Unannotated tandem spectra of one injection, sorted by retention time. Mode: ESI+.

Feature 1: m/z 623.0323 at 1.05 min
strong (>30%): 623.032 558.016 540.006 477.989
medium (5-30%): 541.009 475.993 457.983 455.988 415.972 413.977 393.971 351.959 331.953 290.928 289.943
weak (<5%): 559.020 478.989 395.965 373.963 353.955 333.952 287.948

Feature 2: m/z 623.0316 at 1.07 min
strong (>30%): 623.033 558.017 540.006 477.989
medium (5-30%): 541.009 475.993 457.983 455.989 415.971 413.977 393.971 351.958 331.953 289.944
weak (<5%): 559.022 478.987 395.967 353.955 333.950 329.958 287.948 269.936

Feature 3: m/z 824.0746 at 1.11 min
strong (>30%): 644.008 205.068 203.055
medium (5-30%): 645.012 623.042 622.029 595.977 551.223 365.063 341.050 206.070 204.056
weak (<5%): 646.016 643.936 464.146 408.838 302.104 203.136 203.010 192.052 175.054 157.130

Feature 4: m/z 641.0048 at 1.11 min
strong (>30%): 602.020
medium (5-30%): 640.998 622.034 603.032 582.018 540.009 517.993 457.215 352.118 166.089 158.120
weak (<5%): 604.043 537.995 521.369 354.016 339.186 266.072 227.162

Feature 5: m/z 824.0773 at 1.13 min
strong (>30%): 644.009 205.070 203.053
medium (5-30%): 798.930 645.010 622.033 544.775 505.026 416.196 397.200 396.006 299.122 207.068 203.133 199.060 177.009 129.111

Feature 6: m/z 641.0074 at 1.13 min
strong (>30%): 602.018
medium (5-30%): 631.493 630.979 622.036 619.041 603.020 582.013 540.014 517.992 463.295 421.919 315.019 301.126 201.128 182.082 109.026

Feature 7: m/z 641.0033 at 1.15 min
strong (>30%): 602.022
medium (5-30%): 637.985 603.038 582.019 540.007 522.899 518.009 461.095 440.523 417.073 405.103 404.468 369.018 343.219 337.212 242.046 201.122

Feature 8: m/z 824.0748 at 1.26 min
strong (>30%): 644.015 203.052
medium (5-30%): 705.977 695.950 650.059 645.020 622.030 450.959 392.040 386.091 328.042 327.083 303.167 301.986 256.174 205.068 204.055 203.143 199.058
weak (<5%): 721.040 574.038 195.029

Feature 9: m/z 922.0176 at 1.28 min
strong (>30%): 922.017
medium (5-30%): 729.942 644.011 622.017 616.485 599.087 582.597 539.444 512.934 347.162 334.115 317.068 283.168 266.070 244.107 161.065
weak (<5%): 623.052 227.090

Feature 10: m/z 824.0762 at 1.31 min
strong (>30%): 644.017 203.055
medium (5-30%): 740.988 680.142 677.986 665.434 649.856 645.010 622.034 513.064 492.203 461.993 457.209 439.190 398.122 365.191 244.084 205.073 204.057 203.019 201.037

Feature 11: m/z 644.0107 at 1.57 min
strong (>30%): 644.010 602.023
medium (5-30%): 622.035 617.963 603.023 582.029 581.993 562.015 544.897 540.010 520.004 517.996 485.069 478.000 460.671 415.968 410.096 394.023 289.988 193.107 174.089 161.996

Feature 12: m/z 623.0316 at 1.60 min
strong (>30%): 623.031 558.015 540.005 477.988
medium (5-30%): 541.007 475.993 457.982 455.986 415.971 413.975 393.970 351.959 331.952 289.942
weak (<5%): 559.022 478.989 395.964 353.955 291.939 269.936 125.992

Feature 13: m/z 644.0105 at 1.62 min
strong (>30%): 644.011 602.025
medium (5-30%): 641.447 639.972 637.968 603.030 600.967 582.017 562.018 541.999 540.008 538.010 521.071 517.989 373.971 372.200 295.086 288.936 275.986 254.925 248.994 186.009

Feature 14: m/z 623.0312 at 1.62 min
strong (>30%): 623.032 558.017 540.005 477.989
medium (5-30%): 541.008 475.992 457.980 455.987 415.971 413.975 393.969 351.959 331.954 289.942
weak (<5%): 559.014 478.987 395.967 373.964 353.956 333.948 291.938 125.992

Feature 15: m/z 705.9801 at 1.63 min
strong (>30%): 705.986 644.013 602.030
medium (5-30%): 645.016 644.974 622.028 603.026 582.038 582.001 553.212 517.993 476.973 308.061 306.968 159.095
weak (<5%): 685.992 677.994 646.014 552.680 502.010 470.198 450.933

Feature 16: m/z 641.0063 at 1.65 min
strong (>30%): 603.021 602.022
medium (5-30%): 641.013 597.959 594.208 593.966 582.038 540.996 540.007 518.239 518.011 512.222 500.999 482.169 438.104 415.124 409.449 384.218 359.018 246.991 204.078 192.068

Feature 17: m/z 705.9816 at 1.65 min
strong (>30%): 705.975 644.005 602.008
medium (5-30%): 685.958 645.015 606.294 603.016 582.990 519.167 489.020 455.977 404.061 393.970 392.046 377.118 304.204 262.125 159.102 156.085 116.078

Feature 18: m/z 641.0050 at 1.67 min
strong (>30%): 602.025
medium (5-30%): 641.000 637.969 622.013 604.035 603.082 603.030 601.949 556.974 542.018 540.011 538.004 389.089 353.133 238.133
weak (<5%): 518.008 494.768 452.202 434.147 357.007 303.030 300.994

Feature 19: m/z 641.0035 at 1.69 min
strong (>30%): 602.024
medium (5-30%): 641.004 604.022 603.028 582.021
weak (<5%): 601.946 601.902 601.852 571.113 568.183 562.035 557.350 538.006 478.269 457.176 333.981 311.045 293.182 276.155 268.107 160.040 102.051

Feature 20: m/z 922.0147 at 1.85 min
strong (>30%): 922.016
medium (5-30%): 867.257 757.970 622.032 548.078 283.101 204.074
weak (<5%): 790.011 662.561 454.134 339.241

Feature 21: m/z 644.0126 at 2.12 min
strong (>30%): 644.007 602.018
medium (5-30%): 622.010 603.024 595.995 582.003 537.123 500.001 489.074 373.961 354.132 286.934 242.111 241.093 236.059 216.004 200.991 178.090 157.066 144.096 141.029 111.064

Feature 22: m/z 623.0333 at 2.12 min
strong (>30%): 623.030 558.013 540.004 477.988
medium (5-30%): 541.007 475.992 457.981 455.985 415.971 413.976 393.970 351.957 331.952 289.942
weak (<5%): 478.986 353.956 125.991

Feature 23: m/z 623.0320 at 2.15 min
strong (>30%): 623.032 558.016 540.007 477.990
medium (5-30%): 541.009 475.993 457.984 455.986 415.973 413.977 393.970 351.959 331.953 289.943
weak (<5%): 478.988 373.962 353.955 290.927 269.938

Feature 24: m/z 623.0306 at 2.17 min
strong (>30%): 623.031 558.016 540.005 477.988
medium (5-30%): 541.007 475.991 457.982 455.986 415.972 413.977 393.969 351.961 331.954 289.944
weak (<5%): 559.020 478.990 373.965 353.955 291.937 287.949 269.936

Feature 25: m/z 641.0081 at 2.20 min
strong (>30%): 603.032 602.020
medium (5-30%): 638.324 637.965 623.039 622.027 594.164 529.251 453.104 389.105 375.133 365.151 321.043 293.126 266.087 261.164 234.109 219.017 201.109 192.074 164.087 116.069

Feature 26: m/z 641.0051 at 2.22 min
strong (>30%): 602.022
medium (5-30%): 641.001 638.258 637.964 603.035 601.944 591.206 582.017 579.181 517.941 450.214 391.172 327.136 317.133 290.923 274.123 267.025 216.978 208.065 207.134 186.174 147.077

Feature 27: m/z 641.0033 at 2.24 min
strong (>30%): 602.021
medium (5-30%): 641.000 637.951 603.020 601.142 582.019 541.001 540.049 540.006 454.146 426.976 365.113 359.163 278.139 276.063 272.165 269.996 246.095 219.116 213.116 185.091 161.042

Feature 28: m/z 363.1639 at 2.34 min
strong (>30%): 363.163 305.155
medium (5-30%): 337.213 308.682 301.072 243.083 238.156 216.122 208.078 203.041 200.028 196.062 176.126 159.090 159.062 155.072 148.075 136.073 128.067 124.044 102.063 98.979

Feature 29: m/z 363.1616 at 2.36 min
strong (>30%): 363.162 305.155
medium (5-30%): 322.133 288.193 278.107 270.971 260.045 243.005 229.075 227.097 220.101 199.102 197.094 184.115 165.143 148.075 147.043 143.044 139.068 130.098 110.071
weak (<5%): 246.055

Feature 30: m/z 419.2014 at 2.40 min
strong (>30%): 276.146 258.135 133.051
medium (5-30%): 390.044 300.196 257.134 254.074 248.111 219.125 217.122 216.118 211.091 202.110 173.135 159.068 149.022 145.055 144.103 140.068 134.057 110.074 96.083

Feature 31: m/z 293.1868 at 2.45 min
strong (>30%): 202.109 145.049
medium (5-30%): 291.159 245.152 237.139 229.130 213.124 213.101 203.115 201.115 200.089 187.112 162.084 156.075 144.108 143.090 136.078 132.070 123.119 120.085 102.094 101.105

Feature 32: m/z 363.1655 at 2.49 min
strong (>30%): 363.164 305.156
medium (5-30%): 251.156 232.092 223.161 222.069 211.161 204.091 176.091 174.074 171.079 170.999 165.057 138.096 132.079 130.091 128.106 121.027 120.084 120.061 112.114 110.074

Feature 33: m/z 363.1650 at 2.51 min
strong (>30%): 363.161 305.156
medium (5-30%): 361.214 239.135 221.129 204.095 186.075 176.098 120.079 110.073
weak (<5%): 301.074 277.104 221.093 220.092 213.128 192.062 185.104 177.101 155.087 150.051 136.076 100.041

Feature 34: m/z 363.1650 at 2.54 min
strong (>30%): 363.161 305.155
medium (5-30%): 306.159 204.089
weak (<5%): 361.212 301.070 279.145 261.128 228.113 221.127 221.103 220.096 186.078 179.062 178.091 176.084 166.061 136.079 120.084 116.070 110.075 96.086

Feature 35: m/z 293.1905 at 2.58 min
strong (>30%): 202.107
medium (5-30%): 203.111 193.138 145.051 123.118 102.093
weak (<5%): 284.185 228.123 184.171 162.077 146.054 136.076 120.084 110.073 95.087

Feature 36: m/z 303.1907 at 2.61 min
strong (>30%): 158.117 144.104 98.098
medium (5-30%): 239.081 212.076 188.069 186.109 185.098 182.087 181.135 171.073 170.068 160.093 159.122 159.091 157.106 145.100 143.121 129.101 116.070 110.078 102.060

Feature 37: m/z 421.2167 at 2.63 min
strong (>30%): 276.145 133.051
medium (5-30%): 421.222 277.148 258.134 244.110 243.172 223.041 221.076 193.100 185.099 144.105 141.103 136.079 134.054 129.103 98.098
weak (<5%): 262.125 247.103 217.115 195.083 157.103

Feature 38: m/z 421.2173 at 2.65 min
strong (>30%): 276.144 133.051
medium (5-30%): 277.148 263.135 262.130 258.133 144.102 136.076 120.083 98.100
weak (<5%): 363.159 293.119 259.135 243.165 240.129 213.121 205.095 187.110 180.066 134.052 129.106 110.071

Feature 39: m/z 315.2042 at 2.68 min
strong (>30%): 246.133 202.108 123.118 102.094
medium (5-30%): 303.195 302.192 284.187 260.056 247.135 228.120 206.102 203.112 193.138 189.077 144.102 144.064 142.088 136.077 129.102 129.069 120.086 110.073

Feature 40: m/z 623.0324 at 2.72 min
strong (>30%): 623.035 558.019 540.008 477.991
medium (5-30%): 541.011 475.996 457.985 455.990 415.973 413.978 393.971 353.956 351.961 331.954 289.944
weak (<5%): 478.990 395.969 333.949 291.940 290.927 287.946 269.938

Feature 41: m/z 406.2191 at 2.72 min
strong (>30%): 349.182 277.140 186.123 133.049 129.102 116.072
medium (5-30%): 364.170 350.178 348.155 300.117 218.088 213.128 211.155 201.114 195.109 182.082 168.071 161.044 159.093 158.117 157.107 120.083

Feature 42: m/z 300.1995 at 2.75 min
strong (>30%): 245.144 227.140 216.123 202.106 159.090 159.066 144.102
medium (5-30%): 285.119 228.116 203.111 171.116 170.060 169.095 162.081 158.120 146.061 145.048 143.118 143.095 142.085 123.117 115.037

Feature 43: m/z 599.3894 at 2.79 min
strong (>30%): 599.394 298.200 216.123 184.170
medium (5-30%): 499.311 385.280 306.112 302.199 301.199 285.181 276.139 262.126 245.144 243.136 217.125 213.120 202.106 185.175 166.157 159.064 133.051 116.110

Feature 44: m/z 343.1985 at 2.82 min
strong (>30%): 202.107
medium (5-30%): 324.221 298.191 239.123 228.116 203.109 199.182 187.143 145.053 123.119 116.070
weak (<5%): 295.201 284.184 223.156 200.092 189.123 185.110 163.078 133.052 129.103 120.079 112.084

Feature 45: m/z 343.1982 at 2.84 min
strong (>30%): 202.108
medium (5-30%): 343.201 298.193 245.151 240.126 239.123 237.163 230.147 229.157 214.075 209.092 201.124 199.178 198.106 177.139 158.118 145.049 133.046 123.116 120.084 116.073 110.074

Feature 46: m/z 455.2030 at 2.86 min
strong (>30%): 262.128 133.051
medium (5-30%): 453.222 452.210 310.119 277.154 276.140 263.136 244.120 239.091 216.126 178.087 144.105 132.083 130.088 115.037
weak (<5%): 228.137 181.058 170.061 161.046 129.103 98.100

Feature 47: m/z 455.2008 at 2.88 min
strong (>30%): 262.129 133.051
medium (5-30%): 452.221 394.216 263.133 244.118 239.090 228.134 226.106 178.086 144.104 136.078 132.081 130.086
weak (<5%): 393.216 337.171 277.152 277.127 245.129 216.125 161.049 140.145

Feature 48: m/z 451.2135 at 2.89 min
strong (>30%): 451.214 393.208
medium (5-30%): 394.214 262.128 199.075 177.034 133.051
weak (<5%): 449.264 257.080 195.042 180.110 178.017 175.079 170.131 158.120 145.063 144.105 130.050 128.070 120.084 116.074 99.058

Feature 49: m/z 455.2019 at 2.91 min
strong (>30%): 262.129 244.119 239.087 178.086 133.050
medium (5-30%): 453.225 337.175 277.155 264.090 263.132 228.135 213.124 201.127 160.073 144.105 143.115 136.080 134.052 132.080 130.087 115.043 110.075

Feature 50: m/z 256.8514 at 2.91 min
strong (>30%): 202.108 145.050 102.094
medium (5-30%): 255.181 245.151 212.123 203.110 199.020 193.141 184.094 146.052 128.108 124.124 123.116 103.096 99.043
weak (<5%): 227.141 211.160 184.179 162.081 159.117 116.076

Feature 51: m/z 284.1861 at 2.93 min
strong (>30%): 202.108 145.051
medium (5-30%): 228.123 203.113 123.117
weak (<5%): 284.185 243.148 185.100 184.099 162.081 156.104 141.106 124.123 120.082

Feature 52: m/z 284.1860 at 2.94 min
strong (>30%): 202.108 145.050
medium (5-30%): 284.185 228.121 203.113 162.077 123.117
weak (<5%): 226.095 221.155 146.051 133.057 127.033 120.081 110.071 102.095 99.047

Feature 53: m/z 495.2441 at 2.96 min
strong (>30%): 495.240
medium (5-30%): 437.231 263.108 262.126 235.109 213.121 201.122 136.078 120.078
weak (<5%): 493.277 438.240 263.135 247.132 233.131 217.102 215.143 160.099 158.115 138.064 133.052 130.069 110.076

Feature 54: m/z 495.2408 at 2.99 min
strong (>30%): 495.242
medium (5-30%): 437.236
weak (<5%): 438.240 433.200 300.115 276.148 262.125 247.125 245.136 244.121 235.081 227.147 213.118 169.097 166.092 166.064 144.106 133.048 120.080 116.073 114.094 110.072

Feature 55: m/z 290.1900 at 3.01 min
strong (>30%): 202.108
medium (5-30%): 245.154 203.113 179.030 145.050 123.117 102.094
weak (<5%): 288.172 269.162 258.169 253.155 241.101 228.116 226.068 185.104 171.111 162.079 143.096 124.124 120.084 116.068 95.088

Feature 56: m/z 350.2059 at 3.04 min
strong (>30%): 216.123 202.109
medium (5-30%): 324.216 250.157 245.148 227.140 217.125 203.111 159.067 145.052 143.094 123.118 120.080 115.041
weak (<5%): 348.208 325.213 284.192 228.123 140.142 133.048 124.118 110.071

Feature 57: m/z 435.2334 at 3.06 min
strong (>30%): 276.146 202.108 133.051
medium (5-30%): 278.156 277.150 266.088 258.133 257.186 230.139 183.110 145.056 144.105 120.083 98.099
weak (<5%): 284.186 228.125 203.109 161.049 134.058 130.086 123.118 110.073

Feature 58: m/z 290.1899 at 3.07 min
strong (>30%): 202.108 145.050
medium (5-30%): 284.187 228.124 203.110 162.074 128.107 123.118 102.094
weak (<5%): 247.044 245.147 227.136 216.118 210.102 204.113 201.126 184.170 169.096 143.096 109.102 103.096 99.046

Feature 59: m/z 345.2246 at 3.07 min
strong (>30%): 345.224
medium (5-30%): 185.164 145.050 132.100
weak (<5%): 290.159 282.177 253.165 231.171 216.126 202.109 187.070 184.168 164.110 158.115 156.078 154.084 142.078 142.066 133.050 124.119 112.076 95.086

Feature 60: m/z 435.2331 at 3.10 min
strong (>30%): 276.144 133.050
medium (5-30%): 277.149 258.134 144.103 134.054 98.098
weak (<5%): 259.137 257.185 240.123 230.141 202.106 201.125 161.044 145.105 115.043

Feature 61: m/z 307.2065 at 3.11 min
strong (>30%): 216.123 202.109 123.117 116.107
medium (5-30%): 233.153 217.128 203.112 201.124 200.149 198.187 159.066 145.050 142.126 115.037 102.092 99.046
weak (<5%): 253.170 213.151 162.079 146.055 144.111 124.121

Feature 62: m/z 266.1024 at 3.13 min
strong (>30%): 220.096 178.050 166.051
medium (5-30%): 221.100 123.047
weak (<5%): 222.100 179.053 177.088 167.048 148.040 120.082

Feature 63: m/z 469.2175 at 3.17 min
strong (>30%): 276.145 133.051
medium (5-30%): 277.145 258.134 230.141 178.088 144.104 132.080 98.100
weak (<5%): 469.211 259.133 240.125 216.126 214.156 190.105 183.112 166.086 159.092 134.054 129.064 116.074 115.041

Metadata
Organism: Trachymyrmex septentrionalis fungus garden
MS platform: maXis
Material: fungus garden
Extract: dichloromethane:methanol 2:1
Method: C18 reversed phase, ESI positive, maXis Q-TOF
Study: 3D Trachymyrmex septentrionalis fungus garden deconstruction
